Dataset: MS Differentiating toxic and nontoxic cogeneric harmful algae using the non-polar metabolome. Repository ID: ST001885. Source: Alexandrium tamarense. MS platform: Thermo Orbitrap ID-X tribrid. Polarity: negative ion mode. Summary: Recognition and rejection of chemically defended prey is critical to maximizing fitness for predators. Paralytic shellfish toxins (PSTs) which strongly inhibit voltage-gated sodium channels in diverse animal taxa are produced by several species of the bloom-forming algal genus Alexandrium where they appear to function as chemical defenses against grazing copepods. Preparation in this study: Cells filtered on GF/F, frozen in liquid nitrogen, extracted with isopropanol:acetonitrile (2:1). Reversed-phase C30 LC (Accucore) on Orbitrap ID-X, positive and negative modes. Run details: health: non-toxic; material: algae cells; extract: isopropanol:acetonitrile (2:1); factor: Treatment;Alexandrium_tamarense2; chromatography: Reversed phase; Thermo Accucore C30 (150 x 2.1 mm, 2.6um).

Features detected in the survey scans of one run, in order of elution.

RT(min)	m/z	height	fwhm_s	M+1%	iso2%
6.24	959.699	3.8e5	5	77	30
6.24	935.518	3.8e5	6	73	23
6.25	1241.794	1.8e5	4	64	-
6.25	1321.329	1.8e5	4	114	-
6.26	1047.681	2.1e5	4	50	29
6.26	825.662	1.2e5	7	56	-
6.26	1114.815	1.2e5	4	74	-
6.26	783.633	1.2e5	4	-	-
6.26	987.715	1.1e5	5	66	-
6.27	996.676	3.2e5	5	56	26
6.27	715.646	2.4e5	4	38	-
6.28	1955.065	1.5e5	6	83	75
6.29	771.615	3.2e5	5	42	-
6.29	692.340	2.4e5	4	41	-
6.29	828.657	1.7e5	5	57	-
6.31	765.600	2.3e5	4	48	-
6.32	825.531	6.4e5	4	54	17
6.32	992.488	5.7e5	5	47	12
6.32	1101.468	4.8e5	4	87	44
6.32	1656.029	4.7e5	4	128	-
6.32	1945.978	1.6e5	3	141	-
6.32	1071.473	1.6e5	4	67	53
6.32	173.436	1.5e5	7	-	-
6.33	791.616	5.1e5	5	51	19
6.33	756.547	4.2e5	6	-	-
6.33	977.462	2.6e5	5	88	71
6.33	827.514	2.5e5	4	66	-
6.33	801.625	2.0e5	3	28	-
6.33	824.535	1.6e5	5	-	-
6.33	797.630	1.6e5	4	53	-
6.33	783.559	1.4e5	5	49	-
6.33	703.507	1.2e5	4	-	-
6.33	714.540	1.2e5	3	-	-
6.34	1021.666	1.4e5	4	56	-
6.34	1123.465	1.2e5	4	81	-
6.34	1410.068	1.2e5	4	75	-
6.35	1037.730	1.6e5	6	100	-
6.35	1123.714	1.2e5	4	74	-
6.36	1151.741	2.4e5	4	84	35
6.36	509.459	2.1e5	5	-	-
6.37	731.528	2.0e5	5	54	-
6.37	813.598	1.5e5	4	69	-
6.38	1281.832	7.6e5	4	75	35
6.38	1147.747	4.2e5	4	78	30
6.38	851.641	3.2e5	5	44	-
6.39	818.592	4.4e5	4	47	15
6.39	1079.559	3.4e5	4	86	30
6.40	1125.548	1.7e5	3	77	-
6.41	1978.143	4.9e5	3	129	-
6.41	774.634	3.0e5	9	-	-
6.41	1033.438	1.7e5	6	84	-
6.41	1348.765	1.5e5	5	71	-
6.42	1191.779	1.3e5	4	89	-
6.43	815.626	5.9e5	5	54	-
6.43	1141.685	3.6e5	4	71	-
6.43	168.836	2.7e5	4	-	-
6.43	1001.543	2.6e5	4	57	25
6.43	1071.715	1.9e5	4	62	-
6.43	172.830	1.7e5	6	-	-
6.43	1094.801	1.7e5	4	83	-
6.43	1254.792	1.4e5	4	91	-
6.43	1108.817	1.4e5	5	99	-
6.43	1329.844	1.3e5	3	-	-
6.44	773.630	5.1e5	9	-	-
6.44	1025.586	3.5e5	5	63	20
6.44	170.833	3.2e5	5	-	-
6.44	1031.439	2.2e5	7	66	-
6.44	763.719	1.5e5	12	-	-
6.44	877.657	1.5e5	4	35	-
6.44	537.018	1.2e5	12	-	-
6.44	1017.773	1.1e5	7	62	-
6.45	722.594	5.0e5	4	45	-
6.45	1210.005	4.7e5	2	74	36
6.45	719.532	4.1e5	4	47	-
6.45	725.499	3.8e5	3	39	-
6.45	999.696	1.6e5	7	69	-
6.45	935.699	1.4e5	3	70	-
6.46	1407.879	3.7e5	4	90	37
6.46	613.505	3.3e5	4	38	-
6.46	1262.020	2.4e5	3	66	40
6.46	983.540	1.5e5	5	-	-
6.46	673.526	1.4e5	3	-	-
6.46	987.715	1.4e5	8	57	-
6.46	843.672	1.3e5	12	72	-
6.46	579.535	1.2e5	7	-	-
6.46	467.448	1.2e5	18	-	-
6.47	901.693	7.8e5	6	64	21
6.47	1236.021	2.9e5	4	97	38
6.47	973.666	2.7e5	4	65	-
6.47	823.646	2.5e5	5	49	-
6.47	1307.847	2.4e5	3	68	-
6.47	849.662	2.3e5	4	69	-
6.47	946.708	1.6e5	7	-	-
6.47	1520.106	1.5e5	2	106	73
6.48	719.583	7.3e5	4	44	10
6.48	1047.715	2.8e5	3	88	28
6.48	747.724	2.6e5	6	60	-
6.48	629.491	2.1e5	3	-	-
6.48	1045.628	1.2e5	6	-	-
6.48	947.663	1.2e5	3	76	-
